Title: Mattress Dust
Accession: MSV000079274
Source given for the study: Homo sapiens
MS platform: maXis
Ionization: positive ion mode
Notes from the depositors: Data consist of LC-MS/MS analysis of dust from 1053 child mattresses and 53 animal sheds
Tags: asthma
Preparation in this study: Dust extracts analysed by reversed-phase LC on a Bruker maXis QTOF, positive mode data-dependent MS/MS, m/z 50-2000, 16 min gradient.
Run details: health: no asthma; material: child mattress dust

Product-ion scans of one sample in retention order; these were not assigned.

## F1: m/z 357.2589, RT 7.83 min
mz,intensity
357.2574,75
298.2961,3
297.2948,29
296.2923,100
282.2731,4

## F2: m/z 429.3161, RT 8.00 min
mz,intensity
429.3155,100
324.3136,6
323.3099,14
322.3061,3

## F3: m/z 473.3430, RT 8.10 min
mz,intensity
473.3420,100
195.9166,4
143.0001,4
115.9640,10

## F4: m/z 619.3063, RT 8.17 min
mz,intensity
619.3066,100
617.3580,4
499.3596,7

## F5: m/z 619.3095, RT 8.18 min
mz,intensity
619.3083,100
617.3674,3
540.3588,2
500.3539,4
499.3578,9
177.1080,2

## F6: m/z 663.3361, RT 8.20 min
mz,intensity
663.3359,100
661.3948,2
583.3757,2
544.3918,5
543.3897,5

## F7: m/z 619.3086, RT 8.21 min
mz,intensity
619.3085,100
617.3635,3
499.3551,10
133.0867,2

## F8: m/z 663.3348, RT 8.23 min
mz,intensity
663.3343,100
661.4015,5
543.3834,7

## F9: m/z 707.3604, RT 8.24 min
mz,intensity
707.3613,100
607.4161,7
606.4334,4
605.4301,4
588.4115,3
587.4177,6

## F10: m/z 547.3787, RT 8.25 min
mz,intensity
547.3812,100
133.0829,5

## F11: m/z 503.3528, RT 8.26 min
mz,intensity
503.3541,100
297.0074,3

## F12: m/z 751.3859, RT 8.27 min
mz,intensity
751.3864,100
651.4526,6
650.4520,10
649.4508,7
631.4374,4

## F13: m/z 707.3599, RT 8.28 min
mz,intensity
707.3585,100
607.4257,10
606.4311,5
587.4135,6

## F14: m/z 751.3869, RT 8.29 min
mz,intensity
751.3865,100
650.4492,7
649.4456,6
177.1137,5

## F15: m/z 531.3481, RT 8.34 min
mz,intensity
531.3480,100
529.8234,4

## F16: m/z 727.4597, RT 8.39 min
mz,intensity
727.4586,100

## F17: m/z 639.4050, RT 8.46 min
mz,intensity
639.4064,100
283.2612,3

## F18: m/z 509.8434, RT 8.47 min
mz,intensity
508.3277,55
507.3256,100
481.2631,5
421.2095,5
377.2077,5
324.3188,5
177.1125,5
155.0663,5
144.0752,5
133.0860,6

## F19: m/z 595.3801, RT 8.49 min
mz,intensity
595.3784,100
509.2639,3

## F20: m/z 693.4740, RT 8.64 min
mz,intensity
693.4734,100

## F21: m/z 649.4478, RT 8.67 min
mz,intensity
649.4478,100

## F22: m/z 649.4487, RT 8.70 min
mz,intensity
649.4446,100
133.0860,5

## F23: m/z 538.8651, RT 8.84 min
mz,intensity
377.2146,36
340.3129,100
333.1896,67
283.2582,37
221.1385,34
188.1018,37
177.1105,74
166.0855,39
144.0754,81
133.0860,56

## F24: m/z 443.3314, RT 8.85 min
mz,intensity
443.3325,100
310.2768,9
309.2758,31
296.3246,5
174.0966,5

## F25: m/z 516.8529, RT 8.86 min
mz,intensity
481.2522,33
377.2101,47
375.2166,38
333.1847,50
283.2581,31
221.1352,34
177.1110,74
166.0863,34
144.0745,40
133.0861,100

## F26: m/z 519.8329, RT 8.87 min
mz,intensity
519.8323,100
517.3700,52
439.1664,5
377.2097,7
360.2206,8
359.2010,15
289.1639,6
181.0004,6
177.1115,17
164.9836,6
162.9884,9
144.0782,6

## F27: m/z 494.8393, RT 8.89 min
mz,intensity
481.2577,22
427.2040,34
413.2894,25
377.2097,28
333.1851,49
289.1559,24
177.1080,65
166.0858,19
155.0963,23
144.0753,28
133.0851,100

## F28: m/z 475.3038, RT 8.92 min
mz,intensity
475.3026,100
473.3422,29
472.7910,4
463.2638,5
377.2088,11
357.2011,6
333.1847,12
289.1613,5
282.2791,19
221.1324,4
177.1117,11
144.0761,6
133.0868,6

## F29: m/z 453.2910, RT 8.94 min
mz,intensity
453.2895,100
377.2106,8

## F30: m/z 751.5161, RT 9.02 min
mz,intensity
751.5156,100

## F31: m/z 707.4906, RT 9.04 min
mz,intensity
707.4909,100

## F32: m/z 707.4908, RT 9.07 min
mz,intensity
707.4919,100
133.0849,1

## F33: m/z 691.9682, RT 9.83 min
mz,intensity
463.2479,31
331.1709,29
289.1561,34
221.1344,25
210.1105,24
188.0997,27
177.1104,100
166.0898,38
155.0989,21
144.0785,41
134.0945,28
133.0850,58

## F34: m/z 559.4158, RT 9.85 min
mz,intensity
559.4160,100

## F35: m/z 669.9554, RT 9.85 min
mz,intensity
333.1866,26
289.1559,29
283.1689,22
232.1302,18
225.2557,23
188.1025,30
177.1082,77
166.0887,99
155.1004,33
144.0760,100
133.0852,74

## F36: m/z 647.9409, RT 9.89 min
mz,intensity
613.3302,24
333.1891,79
289.1611,49
265.1626,23
254.1393,22
229.1862,25
221.1343,29
210.1118,27
188.0995,73
177.1130,86
166.0888,65
146.0935,25
144.0744,86
133.0858,100
124.0813,23

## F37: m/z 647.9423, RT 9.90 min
mz,intensity
613.3334,22
377.2104,21
333.1835,34
331.1714,25
289.1640,27
221.1364,22
188.1033,34
177.1109,67
166.0888,50
145.0777,27
144.0752,100
133.0863,77

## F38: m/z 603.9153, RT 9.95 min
mz,intensity
419.2205,29
334.1814,23
331.1640,25
265.1589,26
177.1100,100
166.0877,57
144.0749,74
133.0858,73

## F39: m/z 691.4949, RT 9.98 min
mz,intensity
691.4951,100
134.0894,2

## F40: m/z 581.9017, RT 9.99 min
mz,intensity
333.1819,51
311.2916,46
289.1576,35
221.1373,52
199.1292,58
188.0975,59
177.1099,88
166.0889,90
133.0867,100
102.0697,39

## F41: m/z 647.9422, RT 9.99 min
mz,intensity
221.1357,85
177.1127,100
133.0850,87

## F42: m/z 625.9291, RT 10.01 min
mz,intensity
421.2313,23
377.2165,45
284.2640,19
283.2623,100
221.1348,25
188.1037,33
177.1140,48
166.0858,30
144.0776,42
133.0852,58

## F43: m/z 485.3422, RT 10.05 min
mz,intensity
485.3432,100
425.3232,3

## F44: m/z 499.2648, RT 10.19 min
mz,intensity
499.2623,100
496.8301,9
496.3294,7
419.3112,5
142.9379,23

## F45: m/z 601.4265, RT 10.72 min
mz,intensity
601.4249,100
189.0506,5
135.0449,4

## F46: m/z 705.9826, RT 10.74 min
mz,intensity
701.3874,34
421.2430,60
377.2135,55
375.1987,27
333.1840,30
221.1367,54
210.1160,38
188.1015,30
177.1103,72
166.0890,65
144.0746,42
133.0848,100

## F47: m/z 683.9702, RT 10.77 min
mz,intensity
507.2760,17
421.2348,28
333.1802,27
232.1265,18
221.1376,21
188.1000,31
177.1105,100
166.0857,23
144.0763,56
133.0847,77

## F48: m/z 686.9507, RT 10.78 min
mz,intensity
686.9485,100
419.2242,5
377.2115,5
333.1845,7
232.1260,4
188.0985,8
177.1085,7
166.0891,7
165.0536,8
144.0772,5
133.0853,13

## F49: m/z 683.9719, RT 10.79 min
mz,intensity
471.3367,43
378.2216,63
377.2160,53
232.1299,43
188.1004,63
178.1107,39
177.1102,100
166.0851,84
144.0775,63
141.1635,63
133.0853,100

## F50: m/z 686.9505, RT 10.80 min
mz,intensity
686.9469,100
254.1359,5
177.1140,6
133.0854,6

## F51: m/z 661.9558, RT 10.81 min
mz,intensity
659.4702,24
457.3132,24
421.2379,19
377.2124,28
333.1796,32
221.1353,41
210.1168,20
188.1057,25
177.1119,100
166.0854,46
144.0760,75
133.0864,65
117.0924,19

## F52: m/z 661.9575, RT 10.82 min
mz,intensity
659.4752,47
657.3734,21
421.2322,24
377.2121,35
333.1848,22
232.1240,24
221.1391,50
210.1129,53
188.1016,32
177.1102,89
166.0857,54
144.0776,47
133.0863,100
102.0677,25

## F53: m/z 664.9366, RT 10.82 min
mz,intensity
664.9351,100
499.3520,6
333.1821,5
210.1133,4
177.1127,9
166.0880,12
144.0748,9
133.0860,13

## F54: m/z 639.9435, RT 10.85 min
mz,intensity
499.3506,17
421.2350,23
333.1816,42
312.2964,23
311.2917,40
284.2664,27
283.2571,40
221.1361,21
210.1139,25
188.1007,37
178.1107,19
177.1099,91
175.0920,17
166.0911,44
144.0746,75
133.0857,100
124.0779,21
102.0660,19

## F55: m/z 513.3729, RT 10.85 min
mz,intensity
513.3736,100
511.3935,5

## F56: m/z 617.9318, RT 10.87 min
mz,intensity
615.4424,100
613.3469,9
569.3130,10
479.2314,11
471.3297,10
464.2488,9
421.2391,14
419.2215,15
377.2142,18
333.1891,20
287.1476,10
221.1357,24
210.1178,9
199.1190,11
188.1004,11
178.1191,10
177.1104,39
166.0885,32
144.0765,43
133.0854,47
124.0761,15
102.0698,10

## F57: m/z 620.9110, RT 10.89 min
mz,intensity
620.9116,100
617.4595,4
613.3407,3
514.3757,4
513.3843,4
421.2394,4
377.2143,4
333.1886,5
221.1346,3
188.1019,7
177.1094,5
166.0914,7
144.0748,12
133.0856,6

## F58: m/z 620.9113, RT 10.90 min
mz,intensity
620.9106,100
614.3425,5
613.3273,5
333.1840,4
177.1138,6
166.0898,7
144.0789,5

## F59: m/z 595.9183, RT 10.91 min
mz,intensity
465.2691,17
457.3177,19
421.2436,24
377.2145,24
333.1886,19
265.1620,18
232.1233,16
210.1165,23
199.1254,17
188.1019,24
177.1100,100
166.0870,43
144.0768,44
133.0847,51
124.0763,18

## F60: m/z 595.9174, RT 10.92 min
mz,intensity
525.2875,19
457.3156,25
421.2388,29
419.2200,23
377.2126,37
375.1951,27
331.1692,21
290.1564,22
265.1634,25
221.1393,28
188.0982,38
177.1117,73
166.0872,35
144.0745,63
133.0853,100
131.0680,28
124.0806,24
117.0907,19

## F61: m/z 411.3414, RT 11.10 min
mz,intensity
411.3415,100
396.4185,11

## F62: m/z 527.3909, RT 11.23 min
mz,intensity
527.3908,100
469.3955,5

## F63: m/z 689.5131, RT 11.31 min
mz,intensity
689.5158,100
687.4723,5

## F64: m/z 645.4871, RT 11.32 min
mz,intensity
645.4893,100

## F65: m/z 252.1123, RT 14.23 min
mz,intensity
252.1122,97
212.0794,5
194.0718,8
184.0501,8
177.1447,11
176.1412,100
162.0869,6
161.1152,5
160.1089,19
159.1015,6
158.0958,9
147.1011,6
146.0950,21
144.0796,6
143.0706,7
134.0946,29
133.0869,13
132.0808,11
130.0649,9
119.0729,5
117.0673,5
115.0555,5
